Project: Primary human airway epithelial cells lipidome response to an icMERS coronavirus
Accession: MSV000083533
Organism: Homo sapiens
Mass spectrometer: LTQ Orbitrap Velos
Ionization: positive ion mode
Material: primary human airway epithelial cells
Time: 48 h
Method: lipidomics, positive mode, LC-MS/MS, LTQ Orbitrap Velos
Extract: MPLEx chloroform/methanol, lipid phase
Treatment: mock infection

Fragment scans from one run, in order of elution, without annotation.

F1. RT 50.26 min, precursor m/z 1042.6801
strong (>30%): 538.7073 556.6783 718.7349 880.7882 957.6648 980.8185 999.2954 1024.2296 1024.8896 1042.6727
medium (5-30%): 387.1312 702.4925 717.7640 760.7971 955.5399 958.7928 1006.8804 1007.6636

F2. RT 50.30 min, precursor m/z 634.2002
strong (>30%): 616.6133 617.6158
medium (5-30%): 291.3124 335.3597 546.6216 573.6581 602.6536 615.6208
weak (<5%): 369.4230 451.6755 491.4779 571.7885 574.6624 575.5459 577.5036 578.4742 599.5098 624.7571

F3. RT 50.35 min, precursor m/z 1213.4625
strong (>30%): 359.4181 792.8184 796.9700 819.6959 857.6761 880.7584 970.8195 1035.3542 1063.7959 1069.7664 1128.8103 1181.9143 1191.9960 1195.5775 1196.3981 1197.4059
medium (5-30%): 877.0680 994.9916

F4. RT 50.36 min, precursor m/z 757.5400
strong (>30%): 184.0730 339.2889
medium (5-30%): 155.0098 185.0770 697.1917 757.5308
weak (<5%): 117.0698 146.9820 195.0023 207.1149 207.9977 251.9311 265.2496 574.4892 640.4734 643.9165 698.4828 739.5211

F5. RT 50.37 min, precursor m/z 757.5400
strong (>30%): 339.2717 739.6235
medium (5-30%): 183.9485 185.0089 265.2115 281.0766 325.0102 419.3443 429.2285 503.2338 665.5421 681.4678 683.5725 697.2936 698.5387 699.5999 721.6155 740.4626

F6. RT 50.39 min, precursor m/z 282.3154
strong (>30%): 111.1042 121.0925 128.1233 135.1659 165.1753 167.1375 181.1904 205.1196 210.2478 212.1129 246.0188 253.2094 264.2843
medium (5-30%): 130.1636 185.2113 207.1763 223.1839 266.0097

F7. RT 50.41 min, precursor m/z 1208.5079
strong (>30%): 852.7374 884.8763 904.8707 950.8824 1009.9678 1019.0240 1066.6757 1164.6534 1180.7714 1190.7440 1191.3558 1192.1947 1200.1863
medium (5-30%): 1062.8049 1105.0055 1120.8555 1123.8235 1189.7493

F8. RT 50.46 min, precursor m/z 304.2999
strong (>30%): 286.2195 287.2108
medium (5-30%): 113.0985 121.0723 134.9352 166.1749 178.1754 215.1687 219.0880 249.1901 258.3057 269.2931 296.3690
weak (<5%): 184.2206 260.1744

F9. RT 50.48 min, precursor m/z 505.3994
strong (>30%): 487.4573
medium (5-30%): 221.1688 281.2646 282.6917 355.0100 375.3463 383.2980 389.4256 407.2844 447.5088 459.4890 461.4851 488.3511
weak (<5%): 209.0273 215.0329 299.1544 382.4037 443.2806

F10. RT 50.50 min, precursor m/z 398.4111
strong (>30%): 299.1232 370.4305 380.3688
medium (5-30%): 199.0230 300.1180 338.3145 352.3980 356.3006 363.3267 368.4159 371.3029 381.3147
weak (<5%): 286.2871 325.3126 328.2722 337.3917 353.2984 362.3690

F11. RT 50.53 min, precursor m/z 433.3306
strong (>30%): 85.1065 127.0720 141.0800 275.1582 289.1354 320.9305 415.3839
medium (5-30%): 99.0555 148.9935 179.2216 293.2286 307.2780 319.0953 322.9301 373.2933 377.3790 387.4520 416.3666

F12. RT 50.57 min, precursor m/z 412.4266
strong (>30%): 301.1405 394.4044
medium (5-30%): 102.0547 189.0161 298.3121

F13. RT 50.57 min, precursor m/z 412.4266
strong (>30%): 380.3953 394.3519 395.3643
medium (5-30%): 298.2836 301.2071 310.2294 342.3351 352.3199 356.4270 366.4355 376.3474 377.4525 382.4699
weak (<5%): 167.1260 292.2883 324.3531 343.2705 354.3958

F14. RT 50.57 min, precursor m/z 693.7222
strong (>30%): 184.0730 354.3723
medium (5-30%): 185.0766 186.0765 313.2043 340.3561
weak (<5%): 106.8902 172.0034 219.1361 365.2050 390.7718 419.1738 435.6811 467.4579 628.5604

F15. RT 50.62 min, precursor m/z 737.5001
strong (>30%): 661.5267 677.4955 679.4766 719.7028 720.6428
medium (5-30%): 184.1343 380.1566 475.5620 549.4785 569.4490 593.5972 602.2196 613.6136 617.7354 643.4670 649.4583 663.6273 701.5200

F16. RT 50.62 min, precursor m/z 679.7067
strong (>30%): 184.0730 340.3569
medium (5-30%): 185.0767
weak (<5%): 567.3251

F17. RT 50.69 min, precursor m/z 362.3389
strong (>30%): 344.3434 345.2696
medium (5-30%): 99.1279 111.1204 123.1589 161.0807 181.2177 221.2368 229.2007 256.0170 265.1500 282.2334 285.2297 296.0577 302.3127 307.2187 316.1770 327.3906

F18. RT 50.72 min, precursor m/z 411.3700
strong (>30%): 393.4217
medium (5-30%): 123.1091 299.3729 309.3258 337.3642 339.3626 351.3501 355.2522 369.4380 375.4396 379.4285 382.3929 383.3982 394.3568
weak (<5%): 366.4415

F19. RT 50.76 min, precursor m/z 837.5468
strong (>30%): 146.9816 184.0731 207.9967 569.4534 654.6149 693.4431 752.5194
medium (5-30%): 106.8931 339.2885 358.9467 481.2072 484.8582 547.4754 712.3045 750.5088 778.6158

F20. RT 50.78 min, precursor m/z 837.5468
strong (>30%): 752.6429 778.7252
medium (5-30%): 480.2532 481.3123 499.3172 652.6998 750.6737 763.5879 777.7250 819.5197 820.5701
weak (<5%): 473.4245 475.3406 479.3652 524.6611 654.7288 739.7952 779.7006

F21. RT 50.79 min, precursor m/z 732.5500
strong (>30%): 184.0387
medium (5-30%): 184.9793 325.1945 326.1970 534.3469 609.3008 610.3950 715.6398
weak (<5%): 167.1359 186.1029 221.0976 430.3934 533.3322 591.6520 714.6991

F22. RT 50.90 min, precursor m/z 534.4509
strong (>30%): 516.6076 517.4001
medium (5-30%): 249.9738 412.4817 414.3854 447.5287 460.8046 475.0425 476.5115 478.4965 479.3240 488.5501 498.5712 499.3007 502.4833 504.5738 515.7421 525.5022

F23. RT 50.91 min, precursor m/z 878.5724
strong (>30%): 286.9543 791.5975 793.7826 820.6833 860.7125
medium (5-30%): 300.9597 339.3870 580.8550 614.4904 617.7794 693.5902 763.6578 780.7811 818.7590 819.7448 851.4355 861.7057 863.5266

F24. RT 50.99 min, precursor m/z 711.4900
strong (>30%): 528.4738 652.4669
medium (5-30%): 146.9814 580.6378
weak (<5%): 283.2639 488.4818 506.4886

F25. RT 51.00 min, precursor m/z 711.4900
strong (>30%): 652.5504
medium (5-30%): 653.5156 693.7477 694.4679
weak (<5%): 528.6655 580.7722 651.5906 655.4740 665.6731 692.5948

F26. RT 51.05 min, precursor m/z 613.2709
strong (>30%): 596.1876
medium (5-30%): 340.0659 356.2368 357.1621 358.1483
weak (<5%): 355.1748 593.8224 594.8237

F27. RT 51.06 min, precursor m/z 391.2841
strong (>30%): 113.0877 148.9618 279.1311
medium (5-30%): 71.0921 167.0080 261.0280 373.3993

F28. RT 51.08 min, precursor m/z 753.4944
strong (>30%): 146.9816 570.4569
medium (5-30%): 184.0729 227.2004 547.4760 548.4758 569.4558 694.4502
weak (<5%): 181.7776 188.9645 230.0610 243.2398 308.2395 433.4279 625.0265

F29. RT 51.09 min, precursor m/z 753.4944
strong (>30%): 693.5286 694.4943
medium (5-30%): 569.6064 570.5298 735.6753
weak (<5%): 680.5712 695.5057 706.6268

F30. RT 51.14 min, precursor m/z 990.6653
strong (>30%): 637.2235 693.2494 749.3184
medium (5-30%): 471.2560 527.3314 583.4116 731.5869 805.3468
weak (<5%): 563.2988 619.3644 635.3887 639.4107 675.4600 692.0873 694.1177 695.6677 748.2581 905.6675

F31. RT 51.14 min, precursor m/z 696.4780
strong (>30%): 527.2560 528.2585 536.3004 584.3206
medium (5-30%): 419.2316 460.2719 472.1956 480.2390 481.2458 496.2690 510.2513 511.2584 537.3073 567.3212 583.3151 592.3632 640.3843 648.4253

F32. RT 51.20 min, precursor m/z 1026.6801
strong (>30%): 1008.7927
medium (5-30%): 227.1171 503.6943 520.6277 521.4757 522.6530 539.4847 680.7276 702.8256 846.8079 862.7189 966.3846 970.7264 1009.6090
weak (<5%): 265.2558 577.8552 684.7363 881.8000

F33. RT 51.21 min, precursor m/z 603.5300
strong (>30%): 265.2559 321.2813
medium (5-30%): 135.0458 149.0925 247.2258 313.3143 314.2888 315.3166 341.3494 342.3661 343.3507 529.5760 585.5385 586.6412
weak (<5%): 163.1932 165.1177 323.3541 547.6146

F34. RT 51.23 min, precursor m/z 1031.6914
strong (>30%): 869.8765 881.7003 971.8770 1013.6678
medium (5-30%): 544.5565 577.9822 583.7428 669.8485 681.3740 685.6617 803.8169 829.5328 841.8925 868.7501 870.7523 946.6320 957.7850 1015.0393

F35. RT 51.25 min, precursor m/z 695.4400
strong (>30%): 527.2545 583.3165 639.3798
medium (5-30%): 221.1533 363.1707 419.2336 474.2898 495.2666 509.2451 535.2958 591.3586 647.4213 695.4440
weak (<5%): 403.2026 459.2643 536.3031 551.3270 565.3079

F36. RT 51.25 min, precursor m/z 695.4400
strong (>30%): 639.4229 647.4816
medium (5-30%): 583.3541 621.4352 677.5234
weak (<5%): 419.2457 475.3487 509.2535 565.3580 591.4728 640.2357

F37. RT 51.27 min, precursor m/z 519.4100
strong (>30%): 97.0814 106.8897 126.8559 129.8444 135.1410 293.1617 374.0994 491.8981 519.4105

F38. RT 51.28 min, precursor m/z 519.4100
strong (>30%): 501.5818
medium (5-30%): 193.2475 222.1917 311.2234 353.3663 355.3328 419.3716 441.2924 443.4154 445.4839 461.5313 463.4829 473.4503 475.4963 483.4064 484.4477 500.9469 502.6932

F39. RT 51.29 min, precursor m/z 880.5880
strong (>30%): 286.9897
medium (5-30%): 207.9983 260.9969 305.0012
weak (<5%): 92.0164 223.1915 240.0002 264.2681 315.9542 539.7604 695.9123 697.8151 815.9000

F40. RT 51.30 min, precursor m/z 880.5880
strong (>30%): 286.9572
medium (5-30%): 821.7084 862.6992 863.6984
weak (<5%): 305.0851 556.8495 579.4271 599.4689 603.5702 607.7263 625.2775 695.7903 765.7548 768.7191 793.7061 822.7805 844.8029 845.7151

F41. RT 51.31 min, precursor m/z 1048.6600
strong (>30%): 885.8021 886.7964
medium (5-30%): 884.8018 887.7706

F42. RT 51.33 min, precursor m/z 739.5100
strong (>30%): 722.4045
medium (5-30%): 211.0923 247.2871 265.2413 285.2460 303.3198 321.3422 401.2691 419.3156 457.4248 475.4206 603.6757 608.8305 679.5834 680.5497 721.5175
weak (<5%): 641.6105 695.2379

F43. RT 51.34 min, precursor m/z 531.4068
strong (>30%): 273.1682 291.1729 345.1914 513.4294
medium (5-30%): 111.0644 475.3415
weak (<5%): 122.9826 167.1260 185.1628 346.0042 363.2562 419.2208

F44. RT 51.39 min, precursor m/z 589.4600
strong (>30%): 531.5802 571.5879
medium (5-30%): 251.1959 327.3656 341.4184 513.3446 515.5181 529.5586 530.8913 533.4753 543.3526 553.6088 570.7098 572.5046
weak (<5%): 311.3346 356.4171 431.8644 547.6679

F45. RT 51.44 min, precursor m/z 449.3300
strong (>30%): 142.0837 290.1285 291.1375 431.4304
medium (5-30%): 85.0796 100.0550 141.1407 143.1551 277.2620 289.0359 307.3003 308.2412 309.2637 361.3224 391.4626 413.4492 417.4360 432.3441

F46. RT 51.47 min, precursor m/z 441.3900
strong (>30%): 101.0596 111.0439 129.0543
medium (5-30%): 147.0650 269.2103 283.2260
weak (<5%): 97.1006 99.1162 315.1557 338.3797

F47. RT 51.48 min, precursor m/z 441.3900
strong (>30%): 269.1703 283.1966 287.2078
medium (5-30%): 111.0126 129.0017 301.1966 423.3995
weak (<5%): 99.0571 141.1423 155.1791 269.8272

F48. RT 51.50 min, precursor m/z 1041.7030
strong (>30%): 905.7148 965.9728 983.8317 1011.8689 1023.7408 1024.8479
medium (5-30%): 521.5956 555.5835 577.4688 604.6708 671.4774 901.6912 902.9178 952.6592 964.9312 981.7161 997.3760 1005.8265

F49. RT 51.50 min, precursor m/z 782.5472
strong (>30%): 146.9815 184.0729 577.5182 599.5003
medium (5-30%): 207.9976 723.4906 782.5554
weak (<5%): 124.9992 262.0501 265.2546 441.2380 467.2547 591.3594 647.4175

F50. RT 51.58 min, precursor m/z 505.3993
strong (>30%): 449.1709 487.5918
medium (5-30%): 221.1257 256.2780 277.2834 281.2273 283.2717 319.3011 323.3608 342.7778 375.4520 377.4002 417.1880 431.3661 445.1260 447.4202 461.5196 488.4782

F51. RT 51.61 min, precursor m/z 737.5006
strong (>30%): 596.7307 661.4792 678.4369 679.6068 719.7159 720.6660
medium (5-30%): 183.9990 381.4474 469.2523 483.3571 515.5048 552.7005 591.5585 595.6187 617.7158 676.9781 691.8099 719.0671

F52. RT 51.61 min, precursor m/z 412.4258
strong (>30%): 301.1407
medium (5-30%): 171.0054 189.0155 302.1419 339.3442 355.3733 395.4059
weak (<5%): 106.8897 109.1012 192.1802 219.0429 356.6840

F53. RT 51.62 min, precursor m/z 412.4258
strong (>30%): 301.1490 395.4099 412.4286
medium (5-30%): 189.0045 255.2450 302.1963 313.1678 339.3896 368.4172 381.3151 394.4649 396.3418
weak (<5%): 309.2039 352.6607 355.3672 367.3482 371.3995 377.2955

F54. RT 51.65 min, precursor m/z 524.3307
strong (>30%): 429.2593 506.5714 507.5389
medium (5-30%): 116.9815 221.0897 268.3282 296.2752 311.0802 366.3908 402.3097 425.3977 464.2404 466.4022 505.8202
weak (<5%): 207.0883 323.2834 325.2162 478.5732

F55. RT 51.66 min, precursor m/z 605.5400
strong (>30%): 265.2525 266.2529 322.2810 587.6181
medium (5-30%): 135.1573 149.0814 165.1492 247.3135 248.2484 267.2207 321.2829 323.3057 530.5696 531.6259 545.4969 548.7793 549.5501 588.6125

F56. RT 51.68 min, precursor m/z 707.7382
strong (>30%): 184.0730
medium (5-30%): 185.0767 186.0773 340.0042 354.3725
weak (<5%): 341.0060

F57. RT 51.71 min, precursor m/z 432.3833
strong (>30%): 149.0137 315.3620 320.9640 323.0093 343.0516 344.0358 414.4607 415.2897
medium (5-30%): 118.1480 120.9220 154.1815 211.0504 318.9931 322.0522 342.1531 345.0806 369.3481
weak (<5%): 362.2905

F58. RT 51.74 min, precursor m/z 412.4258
strong (>30%): 394.3963
medium (5-30%): 301.2199 338.3873 395.4602
weak (<5%): 352.3949 356.3542 377.3051

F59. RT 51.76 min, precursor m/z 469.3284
strong (>30%): 329.1590 450.4935 451.4142 452.4964
medium (5-30%): 267.3330 283.2283 310.2736 311.3073 330.2933 381.2685 397.4784 409.4030 410.4815 411.3737 413.4655 425.4142 427.4489 460.9355

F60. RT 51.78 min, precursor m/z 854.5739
strong (>30%): 669.6543 739.7299 753.6899 769.6833 783.7722 794.6525 795.6954 836.5516 837.6975
medium (5-30%): 291.3237 447.4729 572.3402 585.3572 628.6311 767.5350 768.8352 796.7067 819.1427
